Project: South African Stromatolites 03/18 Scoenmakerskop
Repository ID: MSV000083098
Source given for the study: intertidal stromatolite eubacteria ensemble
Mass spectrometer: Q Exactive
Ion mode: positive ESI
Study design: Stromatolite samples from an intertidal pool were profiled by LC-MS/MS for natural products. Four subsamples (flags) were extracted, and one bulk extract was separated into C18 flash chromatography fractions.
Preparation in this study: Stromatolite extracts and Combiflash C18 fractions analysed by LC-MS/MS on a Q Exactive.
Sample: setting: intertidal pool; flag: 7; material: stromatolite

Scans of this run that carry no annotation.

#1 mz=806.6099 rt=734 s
Product m/z;height
95.0856;2
144.1020;11
162.1126;3
165.1273;2
236.1494;63
289.2151;3
482.3837;12
500.3942;21
506.3484;8
524.3579;22
788.6038;100

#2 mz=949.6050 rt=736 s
Product m/z;height
437.2358;4
448.2271;3
449.2292;7
451.2516;7
491.2458;9
508.2476;4
509.2559;23
521.2526;2
522.2611;6
524.2772;14
534.2281;2
537.2507;5
551.2281;3
565.2447;12
579.2611;16
581.2731;5
597.2714;11
605.2368;5
611.2880;8
622.2766;2
637.2676;10
638.2744;4
655.2750;8
656.2881;4
670.3002;16
671.3076;62
802.5714;4
949.6055;100

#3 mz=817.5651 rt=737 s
Product m/z;height
451.2119;7
465.2285;10
466.2370;3
477.2677;4
495.2742;3
510.2250;2
521.3149;2
537.3380;2
538.2579;33
539.2657;100
817.5643;84

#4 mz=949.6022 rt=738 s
Product m/z;height
339.2904;4
437.2320;6
449.2336;4
451.2538;7
490.2375;4
491.2477;7
509.2555;21
522.2651;4
524.2794;13
537.2496;4
565.2433;11
566.2507;3
579.2604;14
581.2756;3
583.2545;5
590.5580;3
597.2698;8
605.2380;3
611.2896;9
637.2675;9
638.2721;4
639.2733;3
655.2741;6
656.2865;5
670.3008;18
671.3085;60
802.5773;5
949.6045;100

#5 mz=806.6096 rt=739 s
Product m/z;height
91.9051;3
97.0285;3
97.1013;2
100.1117;2
144.1021;11
162.1125;3
236.1494;57
289.2154;4
482.3843;12
500.3953;18
506.3470;9
524.3580;20
788.6036;100

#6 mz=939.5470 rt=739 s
Product m/z;height
497.1825;18
524.1665;4
556.1956;100
557.2046;3
569.2045;5
574.2034;2
587.2138;4
597.2050;5
629.2247;90
647.2282;2
661.2546;20
939.5536;6

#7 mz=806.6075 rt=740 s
Product m/z;height
95.0857;2
100.1119;3
144.1021;15
162.1123;3
236.1495;64
289.2162;3
482.3835;11
500.3949;21
506.3486;8
522.3738;2
524.3585;18
788.6038;100

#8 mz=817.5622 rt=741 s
Product m/z;height
451.2136;7
465.2289;8
466.2345;5
477.2651;4
495.2735;4
521.2502;2
538.2583;37
539.2657;100
589.4808;2
591.4849;4
817.5596;80

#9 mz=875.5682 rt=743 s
Product m/z;height
91.9067;2
451.2143;2
465.2298;11
477.2643;4
479.2446;18
480.2522;3
491.2077;5
493.2609;9
494.2651;3
503.2446;41
521.2545;12
523.2358;10
524.2368;2
537.2500;27
552.2729;22
553.2812;100
565.2445;19
579.2607;9
596.2629;17
597.2711;41
831.5786;20
857.5548;3
875.5637;41

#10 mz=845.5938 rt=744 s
Product m/z;height
421.2388;11
449.2708;3
479.2453;6
493.2603;9
494.2681;10
507.2740;2
566.2885;23
567.2971;95
724.5168;2
827.5732;3
845.5937;100

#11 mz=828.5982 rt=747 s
Product m/z;height
85.0289;2
91.9023;3
113.0598;5
329.2104;8
339.2902;9
347.2196;13
441.2619;2
459.2719;5
549.2481;3
550.2512;5
603.5311;4
723.5117;2
725.5315;9
741.5280;100
769.5170;8
828.5935;31

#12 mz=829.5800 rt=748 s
Product m/z;height
85.0284;4
113.0599;3
155.1535;2
168.1409;3
200.9075;3
329.2106;7
339.2897;3
347.2180;6
348.2228;6
435.2499;4
447.2157;5
459.2721;3
461.2297;12
505.2227;17
517.2599;9
523.2349;6
535.2712;19
551.2297;9
572.3948;3
603.5270;3
724.5151;6
726.5318;9
741.5217;7
742.5305;100
770.5188;11

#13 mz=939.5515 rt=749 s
Product m/z;height
91.9025;2
497.1829;15
515.1882;2
524.1662;5
556.1959;100
559.2287;4
567.2328;3
569.2044;9
574.2160;2
585.2437;3
587.2258;18
597.2042;6
629.2264;97
643.2765;2
661.2563;32
939.5562;11

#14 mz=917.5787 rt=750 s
Product m/z;height
437.2325;2
451.2503;12
463.2124;8
465.2235;2
475.2086;9
479.2447;5
491.2503;3
503.2532;5
509.2580;5
519.2390;22
521.2579;5
523.2765;2
524.2792;3
536.2424;18
537.2524;14
551.2658;64
565.2446;16
576.2368;6
607.2582;2
608.2632;8
638.2739;12
639.2817;100
917.5785;56

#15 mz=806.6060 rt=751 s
Product m/z;height
81.0702;2
85.0285;5
95.0856;3
97.0288;2
97.1010;2
144.1022;11
162.1124;4
236.1496;64
243.0839;3
289.2156;4
339.2906;3
482.3837;10
500.3942;18
506.3509;7
523.3247;12
524.3477;21
788.6043;100

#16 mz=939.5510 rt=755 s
Product m/z;height
496.1717;2
497.1806;16
524.1669;5
556.1956;94
557.2034;3
559.2314;2
569.2040;8
570.2234;2
574.2141;3
585.2421;3
587.2247;16
597.2038;7
601.2294;2
602.2335;3
629.2260;100
661.2548;34
939.5580;11

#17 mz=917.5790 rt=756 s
Product m/z;height
437.2342;3
451.2494;10
463.2120;8
475.2099;7
479.2429;5
491.2516;2
503.2501;6
509.2575;5
519.2394;20
521.2576;4
523.2772;3
524.2805;4
536.2422;16
537.2518;12
551.2659;62
565.2452;13
576.2369;6
579.2613;2
607.2560;3
608.2640;8
621.2701;2
638.2741;12
639.2818;100
917.5789;61

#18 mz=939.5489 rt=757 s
Product m/z;height
91.9041;2
469.1879;3
470.1911;2
497.1814;16
513.1777;4
514.1829;6
524.1656;6
525.2135;5
526.2189;8
528.1965;2
555.1879;4
556.1956;100
569.2063;8
570.2206;2
574.2099;2
587.2226;10
597.1989;7
601.2297;15
602.2331;28
629.2253;94
661.2537;30
880.5280;3

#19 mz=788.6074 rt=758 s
Product m/z;height
91.9036;4
111.1265;2
144.1022;10
159.9665;2
162.1124;2
165.1264;3
236.1494;70
339.2864;3
442.4608;2
482.3834;9
500.3961;17
506.3490;8
508.3918;3
524.3587;21
673.1843;3
701.5525;8
730.0435;2
770.5911;3
788.6074;100

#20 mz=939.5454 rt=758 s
Product m/z;height
91.9022;2
469.1891;4
470.1935;3
497.1829;11
513.1778;9
514.1796;12
524.1740;4
525.2144;18
526.2166;31
527.1939;3
528.1962;6
543.2238;4
555.1883;9
556.1948;100
569.2042;7
574.2365;3
586.2094;3
587.2172;8
597.1989;5
601.2299;49
602.2324;90
628.2173;3
629.2251;84
661.2515;23
880.5302;7
939.5581;4

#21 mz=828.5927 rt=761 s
Product m/z;height
95.0855;3
97.1017;2
113.0600;6
184.0730;2
214.1518;2
291.9992;2
329.2086;9
339.2879;5
340.2915;3
347.2200;7
459.2687;3
631.5492;3
723.5164;5
725.5370;11
741.5270;100
769.5156;6
828.5978;36

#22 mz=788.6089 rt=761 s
Product m/z;height
86.0965;3
91.9047;3
95.0861;2
113.0593;3
144.1019;11
162.1124;3
236.1493;64
267.1120;2
289.2157;3
342.4092;2
367.1012;2
406.9020;2
480.3715;3
482.3832;10
498.3775;2
500.3926;18
506.3467;7
524.3579;18
700.5541;3
701.5611;16
714.5890;6
788.6090;100

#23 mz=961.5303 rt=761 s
Product m/z;height
126.8346;5
137.8418;5
271.8657;5
490.8797;5
525.2139;16
534.1865;6
547.1975;26
579.2233;100
595.2109;7
623.2122;96
651.2073;59
682.2250;36

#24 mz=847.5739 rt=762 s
Product m/z;height
437.2347;2
449.1955;10
463.2134;18
464.2230;3
465.2289;2
475.2128;11
481.2232;3
482.2327;3
493.2596;3
495.2405;3
497.3053;2
517.2225;9
519.2391;5
521.2192;2
523.3265;2
535.2339;24
536.2421;14
537.2491;2
538.2567;5
551.2654;10
553.2455;5
554.2566;5
568.2674;29
569.2760;74
779.5647;27
803.5809;2
829.5690;3
847.5801;100

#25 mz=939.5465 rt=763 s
Product m/z;height
469.1851;2
496.1730;3
497.1818;15
513.1765;4
514.1803;6
524.1633;4
525.2138;8
526.2170;11
543.2255;5
555.1883;3
556.1954;100
569.2036;8
570.2191;2
574.2466;4
587.2180;7
597.2046;4
601.2295;27
602.2323;47
629.2251;89
660.2404;2
661.2521;25
939.5597;5

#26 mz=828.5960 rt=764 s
Product m/z;height
85.0286;2
113.0597;4
329.2099;9
347.2195;5
417.2988;4
459.2736;6
723.5170;4
725.5323;9
741.5280;100
769.5251;11
828.5944;37

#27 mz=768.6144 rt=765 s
Product m/z;height
104.1070;5
236.1494;4
406.3670;3
681.5432;100
694.5746;32
710.5940;6
768.6182;59

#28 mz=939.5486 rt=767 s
Product m/z;height
497.1824;17
524.1669;4
556.1956;100
569.2023;7
574.2004;2
587.2186;4
597.2050;4
601.2281;2
602.2318;4
629.2251;78
661.2530;16
939.5618;4

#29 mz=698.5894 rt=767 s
Product m/z;height
81.0701;2
95.0855;2
144.1020;12
162.1129;4
236.1495;78
442.3530;9
456.3688;15
460.3634;17
474.3791;33
488.3958;2
631.5937;2
698.5932;100

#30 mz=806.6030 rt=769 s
Product m/z;height
84.0807;2
100.1120;3
144.1018;12
162.1127;3
191.1434;3
210.9461;3
236.1495;69
289.2172;4
348.3266;3
482.3843;11
500.3959;21
506.3449;10
506.5062;3
520.3572;2
523.3271;3
524.3607;19
599.1578;3
666.3931;2
738.6379;3
748.6347;3
788.6045;100
